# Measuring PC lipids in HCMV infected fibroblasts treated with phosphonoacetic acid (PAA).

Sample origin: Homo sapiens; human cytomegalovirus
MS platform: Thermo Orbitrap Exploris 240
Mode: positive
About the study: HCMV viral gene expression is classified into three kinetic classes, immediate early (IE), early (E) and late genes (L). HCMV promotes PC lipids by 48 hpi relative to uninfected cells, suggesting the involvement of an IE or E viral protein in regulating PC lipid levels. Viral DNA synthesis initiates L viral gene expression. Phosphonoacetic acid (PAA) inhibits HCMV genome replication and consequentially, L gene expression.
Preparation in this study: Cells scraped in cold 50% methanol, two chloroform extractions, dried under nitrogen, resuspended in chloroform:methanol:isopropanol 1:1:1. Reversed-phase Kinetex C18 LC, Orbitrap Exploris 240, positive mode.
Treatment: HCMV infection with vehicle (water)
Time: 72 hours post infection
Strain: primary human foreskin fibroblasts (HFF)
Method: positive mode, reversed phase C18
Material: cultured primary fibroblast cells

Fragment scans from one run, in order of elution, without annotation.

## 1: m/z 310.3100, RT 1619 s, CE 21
(58.9664 | 51), (90.0733 | 62), (125.1074 | 464), (207.1857 | 940), (214.8297 | 49), (225.8243 | 49), (228.2320 | 69), (310.3103 | 999)

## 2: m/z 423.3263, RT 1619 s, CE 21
(68.9803 | 74), (77.8718 | 78), (423.3261 | 999)

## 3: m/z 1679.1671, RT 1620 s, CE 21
(154.8914 | 770), (161.5246 | 788), (162.9334 | 826), (164.5336 | 871), (166.1077 | 783), (255.3738 | 725), (285.9694 | 820), (356.7611 | 874), (386.7791 | 833), (644.6867 | 833), (661.6268 | 999), (1379.0533 | 881), (1399.4081 | 855)

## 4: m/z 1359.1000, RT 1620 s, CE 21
(165.4807 | 704), (167.6581 | 700), (175.4189 | 704), (203.0979 | 688), (220.5869 | 999), (527.1703 | 904), (1003.7266 | 774)

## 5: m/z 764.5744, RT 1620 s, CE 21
(102.1277 | 999), (150.1898 | 211), (158.9641 | 216), (284.3373 | 223), (339.7030 | 175), (503.0112 | 167), (546.8980 | 177), (558.0344 | 173), (723.6133 | 172), (745.4802 | 164)

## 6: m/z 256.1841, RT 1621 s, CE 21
(88.0756 | 97), (256.1843 | 999)

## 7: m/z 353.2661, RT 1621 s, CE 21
(80.9478 | 76), (100.0699 | 23), (105.8979 | 26), (134.9940 | 23), (153.1335 | 21), (158.9640 | 31), (353.2663 | 999)

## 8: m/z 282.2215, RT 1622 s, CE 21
(85.9663 | 17), (111.0125 | 17), (119.8802 | 14), (140.8634 | 15), (265.2526 | 18), (282.2216 | 999)

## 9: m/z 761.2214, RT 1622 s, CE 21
(96.0510 | 52), (111.8744 | 55), (184.0732 | 999), (299.0627 | 88), (300.0632 | 66), (301.0585 | 67), (430.9144 | 56), (496.1478 | 56), (761.2214 | 676)

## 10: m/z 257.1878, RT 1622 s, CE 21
(88.0757 | 106), (257.1880 | 999)

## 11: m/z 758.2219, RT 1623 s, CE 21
(149.0449 | 98), (169.0809 | 30), (184.0737 | 141), (221.0845 | 52), (225.0429 | 74), (239.0948 | 58), (281.0509 | 159), (295.1036 | 33), (299.0617 | 331), (341.0188 | 58), (341.2501 | 27), (344.9763 | 43), (355.0702 | 125), (359.0280 | 128), (369.1219 | 29), (406.4475 | 30), (412.1769 | 29), (415.0368 | 178), (425.1823 | 33), (429.0891 | 173), (503.1061 | 120), (758.2217 | 999)

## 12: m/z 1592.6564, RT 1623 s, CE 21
(160.5335 | 744), (162.2361 | 797), (165.3703 | 978), (178.2735 | 997), (204.4989 | 813), (242.8079 | 833), (255.4054 | 813), (650.3839 | 915), (708.7354 | 930), (1396.3717 | 999)

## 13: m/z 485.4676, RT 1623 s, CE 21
(67.9630 | 210), (102.1278 | 718), (203.0859 | 999), (475.2729 | 215)

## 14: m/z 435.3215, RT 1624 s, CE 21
(54.0005 | 822), (72.9387 | 769), (81.9863 | 766), (239.1487 | 999), (285.9746 | 707), (338.6547 | 803), (415.3186 | 753)

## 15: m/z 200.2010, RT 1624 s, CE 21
(69.0697 | 7), (70.0964 | 5), (112.1204 | 6), (114.9156 | 6), (140.1434 | 334), (168.1751 | 7), (200.2010 | 999)

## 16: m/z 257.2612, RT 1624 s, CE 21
(88.0758 | 999)

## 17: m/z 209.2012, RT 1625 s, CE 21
(127.1230 | 6), (149.0233 | 40), (167.0338 | 9), (203.0851 | 16), (209.2011 | 999)

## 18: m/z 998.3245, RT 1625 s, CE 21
(315.8562 | 860), (348.3167 | 999), (405.8502 | 781), (458.8193 | 822), (477.2773 | 789), (508.7089 | 778), (575.5087 | 908), (636.0092 | 826)

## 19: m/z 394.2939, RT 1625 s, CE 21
(67.0169 | 890), (67.0362 | 999), (150.0268 | 974), (163.9638 | 857), (167.8525 | 801), (225.2302 | 803)

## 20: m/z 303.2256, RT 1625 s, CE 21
(75.9954 | 129), (97.0286 | 147), (102.1276 | 999), (102.1315 | 145)

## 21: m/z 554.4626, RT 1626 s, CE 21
(89.0597 | 200), (100.1191 | 181), (449.0022 | 183), (532.5412 | 209), (548.8597 | 216), (554.4606 | 999)

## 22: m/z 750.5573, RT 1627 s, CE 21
(88.1119 | 999), (155.8885 | 104), (223.8099 | 110), (261.0685 | 104), (285.0366 | 95), (326.7601 | 106), (651.2220 | 103), (747.0582 | 105), (750.5594 | 574)

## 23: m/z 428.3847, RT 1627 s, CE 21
(56.0741 | 479), (161.1605 | 639), (251.1176 | 507), (291.0431 | 536), (341.0170 | 685), (345.2831 | 568), (359.0289 | 999), (428.3815 | 623)

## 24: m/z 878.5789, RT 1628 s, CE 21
(102.0687 | 298), (108.9135 | 281), (144.1599 | 323), (172.1037 | 302), (186.1893 | 293), (240.9613 | 294), (283.3465 | 340), (338.1534 | 290), (415.1039 | 304), (415.1746 | 758), (416.1789 | 336), (437.1941 | 254), (471.2360 | 527), (472.2425 | 332), (527.2997 | 679), (528.3034 | 999), (582.2422 | 514), (636.9990 | 320), (675.3423 | 341), (676.3509 | 370), (750.4274 | 310), (767.7792 | 299)

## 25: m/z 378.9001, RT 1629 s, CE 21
(81.0326 | 164), (124.9375 | 206), (165.8037 | 184), (174.9377 | 184), (202.0776 | 999)

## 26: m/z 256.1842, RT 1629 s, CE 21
(88.0754 | 26), (102.0913 | 21), (194.0092 | 74), (202.0778 | 27), (256.1842 | 999)

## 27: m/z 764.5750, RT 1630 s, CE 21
(102.1277 | 999), (135.8484 | 60), (202.0780 | 424), (267.7975 | 61), (408.1665 | 61), (492.8832 | 95), (764.5746 | 372)

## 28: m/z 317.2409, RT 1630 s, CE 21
(102.1278 | 999), (110.9949 | 161), (180.8948 | 150), (202.0421 | 157), (202.0777 | 996), (285.1671 | 148), (285.2984 | 321)

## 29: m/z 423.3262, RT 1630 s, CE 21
(70.0548 | 26), (89.0392 | 30), (202.0777 | 152), (318.0887 | 29), (423.3259 | 999)

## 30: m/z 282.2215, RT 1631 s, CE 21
(67.9953 | 14), (198.8333 | 12), (202.0672 | 16), (202.0778 | 80), (212.8188 | 11), (219.1336 | 12), (232.9945 | 12), (241.9813 | 12), (254.8893 | 11), (265.2542 | 14), (282.2216 | 999)

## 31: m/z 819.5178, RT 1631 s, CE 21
(90.9395 | 185), (202.0782 | 999), (240.2042 | 209), (410.2336 | 180), (641.0149 | 174)

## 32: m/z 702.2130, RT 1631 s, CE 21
(129.8432 | 158), (148.8097 | 182), (158.9637 | 232), (202.0779 | 999), (272.8059 | 210), (341.0179 | 202), (355.0695 | 848), (359.0283 | 271), (371.1013 | 512), (395.3637 | 185), (429.0878 | 524), (461.1331 | 170)

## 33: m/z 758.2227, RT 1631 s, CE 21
(149.0449 | 100), (183.1818 | 22), (184.0732 | 224), (189.0699 | 25), (202.0778 | 153), (221.0843 | 37), (225.0430 | 35), (239.0950 | 41), (281.0514 | 143), (287.8106 | 27), (299.0616 | 247), (315.9782 | 25), (333.7514 | 29), (341.0186 | 61), (344.9769 | 29), (355.0701 | 101), (359.0295 | 188), (367.2802 | 26), (392.7402 | 29), (415.0360 | 136), (429.0887 | 115), (460.9580 | 28), (503.1074 | 96), (523.3434 | 26), (745.3595 | 24), (758.2217 | 999)

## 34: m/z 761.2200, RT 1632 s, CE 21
(113.8392 | 31), (116.1255 | 31), (184.0733 | 999), (185.0772 | 54), (202.0778 | 164), (225.9258 | 35), (289.9474 | 31), (299.0617 | 57), (300.0634 | 40), (526.6871 | 36), (683.0929 | 40), (761.2186 | 327)

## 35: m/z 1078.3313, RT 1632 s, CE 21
(237.7619 | 761), (323.6790 | 751), (350.4065 | 813), (492.8076 | 748), (578.0371 | 902), (624.7490 | 999), (802.8325 | 898)

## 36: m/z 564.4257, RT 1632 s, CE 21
(95.8756 | 889), (224.2809 | 999), (403.6556 | 856), (489.1483 | 830)

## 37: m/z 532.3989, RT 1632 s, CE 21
(62.9351 | 526), (136.0525 | 459), (142.1227 | 999), (148.0530 | 452), (277.2273 | 430), (343.1540 | 414), (444.7592 | 448), (529.2266 | 637)

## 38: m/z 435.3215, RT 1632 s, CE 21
(52.0428 | 386), (59.9415 | 455), (181.1165 | 330), (290.2391 | 428), (435.3260 | 999)

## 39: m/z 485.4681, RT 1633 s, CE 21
(70.8808 | 345), (102.1277 | 999), (179.1162 | 331), (227.1255 | 306), (265.1548 | 305), (343.2612 | 300), (382.9292 | 316), (413.1985 | 296)

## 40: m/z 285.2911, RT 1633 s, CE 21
(284.2945 | 14), (285.2979 | 999)
